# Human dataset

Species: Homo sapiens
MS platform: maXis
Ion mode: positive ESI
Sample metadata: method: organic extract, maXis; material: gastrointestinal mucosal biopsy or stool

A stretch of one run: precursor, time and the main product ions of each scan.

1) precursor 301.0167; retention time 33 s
strong (>30%): 221.0599 186.0912 185.0833
medium (5-30%): 223.0565 222.0607 204.0340 187.0920 169.0648 108.0692 107.0625

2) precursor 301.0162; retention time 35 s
strong (>30%): 221.0596 186.0913 185.0832
medium (5-30%): 223.0574 222.0614 219.0433 204.0327 187.0942 108.0697 107.0624

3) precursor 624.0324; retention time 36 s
strong (>30%): 622.0286
medium (5-30%): 558.0154 540.0052 477.9891
weak (<5%): 624.0334 475.9919 455.9857 413.9766 393.9703 331.9530

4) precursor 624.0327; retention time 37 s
strong (>30%): 622.0287
medium (5-30%): 558.0156 540.0049
weak (<5%): 624.0324 477.9888 475.9936 455.9857 415.9725 413.9778 393.9716

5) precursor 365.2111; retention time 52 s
strong (>30%): 284.1231 262.1412 238.1209 185.1661 185.0934 157.0996 147.1131 141.1048 130.0887 129.1036

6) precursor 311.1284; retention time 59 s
strong (>30%): 299.1084 216.0550 198.0445 188.0592 170.0509 152.0405
medium (5-30%): 234.0640 198.0905 159.0628 141.0497

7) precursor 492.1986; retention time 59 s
strong (>30%): 379.1146 303.1392 285.1287 284.0413 283.1328 208.0668 190.0568 172.0446
medium (5-30%): 302.0526 265.1238

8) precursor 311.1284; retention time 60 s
strong (>30%): 216.0556 198.0451 170.0502 152.0395
medium (5-30%): 234.0686 199.0498 198.0932 188.0594 159.0653 114.0935

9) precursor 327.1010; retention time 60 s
strong (>30%): 299.1050 281.0972 188.0386 170.0272
medium (5-30%): 300.1104 232.0287 214.0187 186.0243 171.0314 168.0116

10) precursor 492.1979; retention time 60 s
strong (>30%): 379.1142 303.1409 302.0536 285.1292 284.0425 283.1339 208.0665 190.0566 172.0466
medium (5-30%): 265.1225

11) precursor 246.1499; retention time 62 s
strong (>30%): 188.0593 170.0504 152.0398 151.0768 136.0749
medium (5-30%): 160.0835 146.0637 142.0716 133.0674 114.0941

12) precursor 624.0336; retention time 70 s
strong (>30%): 622.0286
medium (5-30%): 540.0059 477.9887
weak (<5%): 624.0315 558.0163 541.0057 475.9936 455.9866 413.9778 393.9706

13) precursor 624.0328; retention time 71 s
strong (>30%): 622.0287
medium (5-30%): 558.0164 540.0057 477.9898
weak (<5%): 624.0339 475.9919 455.9875 415.9737 413.9773 393.9698

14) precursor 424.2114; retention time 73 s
strong (>30%): 216.0562 198.0452
medium (5-30%): 329.1396 311.1268 234.0656 199.0488 170.0503 152.0390
weak (<5%): 217.0589 188.0608

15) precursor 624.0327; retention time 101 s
strong (>30%): 622.0287
medium (5-30%): 540.0047 477.9898
weak (<5%): 624.0341 558.0167 475.9940 455.9868 415.9713 413.9759 393.9713

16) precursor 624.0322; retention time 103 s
strong (>30%): 622.0282
medium (5-30%): 540.0051 477.9893
weak (<5%): 624.0313 558.0139 475.9921 455.9860 415.9731 413.9761 393.9707

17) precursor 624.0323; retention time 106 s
strong (>30%): 622.0288
medium (5-30%): 540.0053 477.9888 393.9706
weak (<5%): 558.0151 541.0084 475.9918 455.9867 415.9733 413.9779

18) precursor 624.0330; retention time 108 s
strong (>30%): 622.0291
medium (5-30%): 540.0052 477.9896
weak (<5%): 624.0334 558.0144 475.9948 455.9873 415.9716 413.9756 393.9700

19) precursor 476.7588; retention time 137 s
strong (>30%): 276.1571 251.1511 237.1359 223.1566 220.1092 209.1400 199.1074 166.0624 147.1133 110.0732

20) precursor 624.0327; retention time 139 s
strong (>30%): 622.0289
medium (5-30%): 540.0059 477.9900
weak (<5%): 624.0333 558.0164 475.9932 455.9873 415.9719 413.9778 393.9707

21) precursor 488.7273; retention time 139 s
strong (>30%): 458.2312 343.2118 255.1456 175.1200 120.0817
medium (5-30%): 288.0846 276.1351 272.1679 231.0714 129.0652

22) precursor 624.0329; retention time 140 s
strong (>30%): 622.0290
medium (5-30%): 540.0062 477.9891
weak (<5%): 624.0323 558.0161 475.9923 455.9863 415.9733 393.9700

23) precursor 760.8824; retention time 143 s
strong (>30%): 444.2458 413.1665 342.1304 240.1357 169.0989
medium (5-30%): 612.3329 431.1765 360.1395 343.1340 213.0875

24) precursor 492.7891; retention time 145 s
strong (>30%): 390.2379 282.1435 272.1624 262.1404 254.1483 199.1114 169.1355 159.1137 136.0771 129.1038

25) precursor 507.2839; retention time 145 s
strong (>30%): 488.2816 417.2451 337.1979 304.1629 266.1260 209.1050 201.0872 175.1199 136.0772 110.0733

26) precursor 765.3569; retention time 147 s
strong (>30%): 765.3586 436.2236 365.1863 337.1931 209.0999 175.1169 110.0711
medium (5-30%): 488.2735 408.2313 181.1071

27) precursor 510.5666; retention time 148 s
strong (>30%): 488.2647 417.2303 266.1166 209.0977 175.1146 157.1295 136.0730 110.0690
medium (5-30%): 304.1533 102.0534

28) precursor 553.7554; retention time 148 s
strong (>30%): 358.1125 245.0694 230.1441 219.0735 199.0676 185.1248 157.1297 136.0710 129.0995 102.0531

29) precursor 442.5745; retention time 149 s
strong (>30%): 230.1433 185.0511 175.1140 169.0927 129.0984
medium (5-30%): 439.2509 230.0733 197.0728 183.1084 110.0706

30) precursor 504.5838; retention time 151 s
strong (>30%): 219.0793 171.0760 129.1031 102.0564
medium (5-30%): 245.0758 230.1499 217.0821 147.1136 136.0770 104.0532

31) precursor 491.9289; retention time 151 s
strong (>30%): 414.2329 272.0882 244.1640 157.0598 147.1125 129.1014
medium (5-30%): 396.2200 290.0964 186.1238 171.1129

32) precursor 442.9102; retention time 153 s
strong (>30%): 344.1800 330.1554 248.1524 217.0744 189.0815
medium (5-30%): 441.2303 326.1704 215.1322 169.1286 147.1086

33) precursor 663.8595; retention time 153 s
strong (>30%): 663.8547 248.1537 200.1329 147.1112 129.0981
medium (5-30%): 270.1343 229.1551 181.0934 171.1093 155.0775

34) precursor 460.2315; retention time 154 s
strong (>30%): 414.2551 283.1664 201.0817 186.1167 173.0860 129.0980 120.0785
medium (5-30%): 286.1269 155.0767 136.0721

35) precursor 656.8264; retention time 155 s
strong (>30%): 645.3419 325.1796 280.1636 214.1132 212.1006 184.1041 129.1003
medium (5-30%): 424.2447 348.1807 167.0771

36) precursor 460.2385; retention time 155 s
strong (>30%): 283.1710 186.1195 173.0896 129.1006 120.0797 102.0542
medium (5-30%): 414.2607 201.0853 147.1104 136.0731

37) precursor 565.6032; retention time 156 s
strong (>30%): 226.1200 213.0887 129.1044
medium (5-30%): 409.2080 344.1270 262.1423 244.1311 240.1357 215.1394 147.1136

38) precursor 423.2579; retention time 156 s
strong (>30%): 272.1610 260.1975 201.1238 173.1293 147.1141 129.1038
medium (5-30%): 343.1976 185.1293 157.1337 145.0618

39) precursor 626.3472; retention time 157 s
strong (>30%): 624.0297 623.0319
medium (5-30%): 541.0080 398.1989 370.2090 280.1403 237.1259 229.1557 129.1045 110.0736

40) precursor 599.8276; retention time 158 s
strong (>30%): 492.7852 492.2816 413.1942 330.1608 248.1582 198.0835 169.1335 155.0802 129.0999 127.0863

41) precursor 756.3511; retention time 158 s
strong (>30%): 756.3502 742.3530 265.1171 258.1027 209.1000 159.0921 157.1066 136.0773 129.1034 110.0712

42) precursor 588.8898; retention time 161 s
strong (>30%): 539.8575 539.3550 470.3457 325.1965 260.2053 197.1362 169.1402 147.1190 129.1078
medium (5-30%): 540.3571

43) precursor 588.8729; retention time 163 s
strong (>30%): 307.0045 285.0225 156.0133
medium (5-30%): 358.9870 309.0016 308.0067 287.0197 197.1306 169.1359 108.0460

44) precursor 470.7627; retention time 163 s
strong (>30%): 120.0835
medium (5-30%): 446.2632 248.1610 233.1673 230.1541 207.1144 156.0127 147.1145 110.0706 103.0540

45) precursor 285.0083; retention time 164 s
strong (>30%): 156.0049 108.0409
medium (5-30%): 157.0077 130.0110 109.0430 92.0465
weak (<5%): 158.0010 132.0079 93.0494

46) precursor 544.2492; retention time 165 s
strong (>30%): 446.2359 285.0071 282.1292 267.1013 248.1503 207.1032 203.1092 156.0048 129.0965 120.0752

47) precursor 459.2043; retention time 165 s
strong (>30%): 237.1109 235.1071 136.0703 120.0763 110.0671
medium (5-30%): 207.1132 195.0786 166.0527 147.1055 130.0805

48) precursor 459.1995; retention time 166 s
strong (>30%): 237.1089 235.1057 136.0686 120.0744 110.0665
medium (5-30%): 400.1371 207.1130 192.0936 166.0518 137.0759

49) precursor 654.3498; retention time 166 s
strong (>30%): 540.3040 539.8069 539.3027 422.2035 369.1645 285.0040 231.1022 169.1257 156.0049 147.1030

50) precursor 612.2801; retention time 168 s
strong (>30%): 237.1144
medium (5-30%): 385.1708 265.1081 207.1149 167.0770 166.0561 136.0707 129.1005 120.0796 110.0687

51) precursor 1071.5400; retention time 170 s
strong (>30%): 1071.5416 446.2566
medium (5-30%): 593.3242 479.2276 447.2601 428.2479 349.2045 330.1783 279.1152 251.1198

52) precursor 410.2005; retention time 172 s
strong (>30%): 251.1163 206.0953 120.0794
medium (5-30%): 279.1638 252.1183 158.0924 132.0793 130.0640 121.0830 104.0516

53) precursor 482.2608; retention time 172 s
strong (>30%): 262.1341 239.1438 225.1178 215.1360 197.1246 183.1452 147.1101 129.1012 129.0628 120.0793

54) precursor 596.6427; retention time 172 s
strong (>30%): 404.2394 280.1606 276.1493 229.1128 201.1186 185.0891 183.1109 173.1256 167.0760 129.1016

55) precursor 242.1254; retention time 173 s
strong (>30%): 170.0514 168.0547
medium (5-30%): 169.0582 153.0281 151.0277 133.0879 131.0701 130.0619 116.0603 115.0531

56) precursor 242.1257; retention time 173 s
strong (>30%): 168.0548 116.0607
medium (5-30%): 170.0517 169.0578 153.0285 151.0286 133.0866 132.0794 115.0532
weak (<5%): 117.0612

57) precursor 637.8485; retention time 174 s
strong (>30%): 425.2958 326.2354 312.2141 284.1352 227.1720 215.0928 199.1745 171.1443 136.0753 120.0813

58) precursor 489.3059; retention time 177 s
strong (>30%): 229.1554 120.0822
medium (5-30%): 286.1530 242.1854 234.1675 233.1677 230.1576 159.0919 130.0887 121.0833

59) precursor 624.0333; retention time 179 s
strong (>30%): 622.0289
medium (5-30%): 540.0050 477.9890
weak (<5%): 624.0324 558.0151 475.9917 455.9874 415.9737 413.9751 393.9713

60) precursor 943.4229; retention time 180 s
strong (>30%): 626.2731 495.1903 465.2139 318.1555 279.1061 199.1019
medium (5-30%): 943.4268 461.2035 392.1840 251.1134

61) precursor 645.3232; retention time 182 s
strong (>30%): 385.2161 325.1649 297.1309 296.1728 244.1469 229.1381 212.0889 200.0876 183.0972 129.0919

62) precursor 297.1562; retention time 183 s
strong (>30%): 237.9941 207.9856 181.0788 133.0613 114.0895
medium (5-30%): 227.9952 209.9833 183.0560 182.0237 179.9921

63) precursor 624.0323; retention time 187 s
strong (>30%): 622.0286
medium (5-30%): 558.0159 540.0065 477.9881
weak (<5%): 624.0349 475.9928 455.9857 415.9716 413.9758 393.9711

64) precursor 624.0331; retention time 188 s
strong (>30%): 622.0293
medium (5-30%): 558.0162 540.0052 477.9885
weak (<5%): 624.0322 475.9915 455.9893 413.9766 393.9711

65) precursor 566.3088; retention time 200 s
strong (>30%): 184.0751
medium (5-30%): 251.1221 224.0282 185.0828 139.0072 137.0620 133.0867 124.0838 102.0673 87.0496

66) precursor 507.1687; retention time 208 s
strong (>30%): 375.1115 243.0540 225.0444 207.0344 189.0238 133.0666
medium (5-30%): 357.1000 339.0925 328.0775 282.0707

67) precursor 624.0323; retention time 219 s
strong (>30%): 622.0287
medium (5-30%): 558.0154 540.0057 477.9885
weak (<5%): 624.0319 541.0085 475.9938 455.9873 413.9790 393.9710

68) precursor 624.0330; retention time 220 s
strong (>30%): 622.0281
medium (5-30%): 558.0156 540.0046 477.9878
weak (<5%): 624.0348 541.0078 475.9919 455.9854 413.9759 393.9709

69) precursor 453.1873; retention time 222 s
strong (>30%): 453.1882
medium (5-30%): 273.1106 267.1354 244.1628 244.0728 232.9363 222.1162 179.1085 155.0841 149.1005

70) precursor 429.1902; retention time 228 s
strong (>30%): 133.0666
medium (5-30%): 292.9311 233.8992 201.1240 196.0624 191.1449 165.0544 120.0821 105.0727 99.0127

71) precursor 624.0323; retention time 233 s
strong (>30%): 622.0287
medium (5-30%): 540.0051 477.9894
weak (<5%): 624.0346 558.0171 475.9951 455.9872 415.9716 413.9767 393.9703

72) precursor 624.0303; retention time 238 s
strong (>30%): 622.0286
medium (5-30%): 558.0164 540.0060 477.9884
weak (<5%): 624.0302 475.9932 455.9866 415.9735 413.9777 393.9711

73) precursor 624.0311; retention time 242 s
strong (>30%): 622.0283
medium (5-30%): 558.0156 540.0060 477.9884
weak (<5%): 624.0311 475.9924 455.9860 413.9770 393.9706 331.9553

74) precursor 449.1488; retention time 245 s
strong (>30%): 393.0870 337.0249
medium (5-30%): 394.0854 261.0019 227.0476 175.0163 169.0757 163.0183 151.0155 133.0668

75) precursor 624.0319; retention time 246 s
strong (>30%): 622.0289
medium (5-30%): 540.0063 477.9892
weak (<5%): 624.0318 558.0153 475.9946 455.9886 415.9726 393.9698 331.9535

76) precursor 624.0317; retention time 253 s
strong (>30%): 622.0289
medium (5-30%): 558.0154 540.0052 477.9882
weak (<5%): 475.9932 455.9869 415.9724 413.9783 393.9714 331.9537

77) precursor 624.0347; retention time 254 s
strong (>30%): 622.0286
medium (5-30%): 540.0051 477.9891
weak (<5%): 624.0316 558.0154 475.9928 455.9882 415.9728 413.9740 393.9686

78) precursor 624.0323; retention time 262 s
strong (>30%): 622.0284
medium (5-30%): 540.0046 477.9888
weak (<5%): 624.0324 558.0135 475.9926 455.9853 413.9759 393.9716 331.9544

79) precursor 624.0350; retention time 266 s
strong (>30%): 622.0292
medium (5-30%): 558.0170 540.0062 477.9883
weak (<5%): 624.0324 475.9932 455.9865 415.9731 413.9760 393.9712

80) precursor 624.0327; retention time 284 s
strong (>30%): 622.0290
medium (5-30%): 540.0057 477.9891
weak (<5%): 624.0291 558.0150 475.9924 455.9873 415.9709 413.9755 393.9716

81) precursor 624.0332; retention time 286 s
strong (>30%): 622.0292
medium (5-30%): 558.0151 540.0062 477.9891
weak (<5%): 624.0325 475.9948 455.9878 415.9730 413.9777 393.9705

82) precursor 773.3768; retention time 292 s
strong (>30%): 387.1938 331.1299
medium (5-30%): 388.1966 332.1355 275.0675 175.0178
weak (<5%): 409.1714 389.1985 333.1319 231.0794

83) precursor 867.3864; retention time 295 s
strong (>30%): 453.1677 437.1919
medium (5-30%): 455.1715 454.1698 438.1999
weak (<5%): 605.5436 456.1722 455.2427 337.8799 119.0865

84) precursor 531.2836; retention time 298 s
strong (>30%): 119.0899
medium (5-30%): 263.1334 135.0841 133.0691 120.0929
weak (<5%): 129.0579 118.0902 117.0734 107.0890

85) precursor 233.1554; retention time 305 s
strong (>30%): 233.1557 217.1230 149.0950
medium (5-30%): 163.1136 152.9503 119.9536 119.0930 105.0692 98.9909 88.9722

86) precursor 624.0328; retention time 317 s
strong (>30%): 622.0292
medium (5-30%): 540.0060 477.9901
weak (<5%): 624.0323 558.0179 475.9937 455.9873 415.9720 393.9690 331.9556

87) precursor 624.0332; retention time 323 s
strong (>30%): 622.0289
medium (5-30%): 540.0044 477.9878
weak (<5%): 558.0139 475.9921 455.9856 415.9739 413.9769 393.9707 331.9549

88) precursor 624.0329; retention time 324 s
strong (>30%): 622.0287
medium (5-30%): 540.0048 477.9888
weak (<5%): 624.0330 558.0165 475.9933 455.9869 413.9756 393.9715 351.9606

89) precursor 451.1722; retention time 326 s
strong (>30%): 451.1737
medium (5-30%): 435.1947 381.1931 337.2373 311.2571 296.1957 168.9975 155.0110 125.0441 121.1036

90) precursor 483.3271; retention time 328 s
strong (>30%): 184.0750
medium (5-30%): 464.3127 299.2582 185.0780 125.0015 104.1092
weak (<5%): 483.3282 339.2813 258.1110 166.0652

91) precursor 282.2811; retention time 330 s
strong (>30%): 282.2781 264.2675 252.2694 184.0728
medium (5-30%): 253.2771 240.1037 198.9702 154.9458 136.9322 125.0000

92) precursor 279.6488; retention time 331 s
strong (>30%): 240.1008 198.9694 184.0745 180.9576 162.9479 136.9332 125.0009 118.9213 112.9938 104.1089

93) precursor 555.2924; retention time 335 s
strong (>30%): 473.1959 313.2743 184.0768 155.0120
medium (5-30%): 503.1812 455.1867 342.0804 324.0598 198.9764 125.0029

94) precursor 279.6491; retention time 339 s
strong (>30%): 184.0745 162.9481 136.9330 125.0018 118.9232 104.1086
medium (5-30%): 198.9679 180.9587 163.0166 112.9923

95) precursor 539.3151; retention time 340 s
strong (>30%): 483.2497 104.1091
medium (5-30%): 502.3287 484.2528 473.1996 337.2754 337.2071 240.1014 184.0750 146.9844

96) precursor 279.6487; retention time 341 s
strong (>30%): 210.9716 184.0750 180.9577 162.9483 136.9335 135.9246 125.0031 118.9212 112.9930 104.1089

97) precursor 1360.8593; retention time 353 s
strong (>30%): 454.2936 313.2743
medium (5-30%): 455.2960 436.2836 314.2779
weak (<5%): 907.5760 456.2985 437.2852 393.2405 282.2783

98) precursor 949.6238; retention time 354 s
strong (>30%): 496.3403
medium (5-30%): 497.3432 184.0750 104.1091
weak (<5%): 498.3457 478.3283 185.0779

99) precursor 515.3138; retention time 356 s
strong (>30%): 459.2486 104.1090
medium (5-30%): 478.3290 460.2513 313.2747 184.0750 146.9834
weak (<5%): 515.3123 415.2213 162.9478

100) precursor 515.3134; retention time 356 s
strong (>30%): 459.2484 104.1087
medium (5-30%): 485.7752 478.3278 460.2510 313.2739 184.0746 162.9493 146.9833
weak (<5%): 314.2758
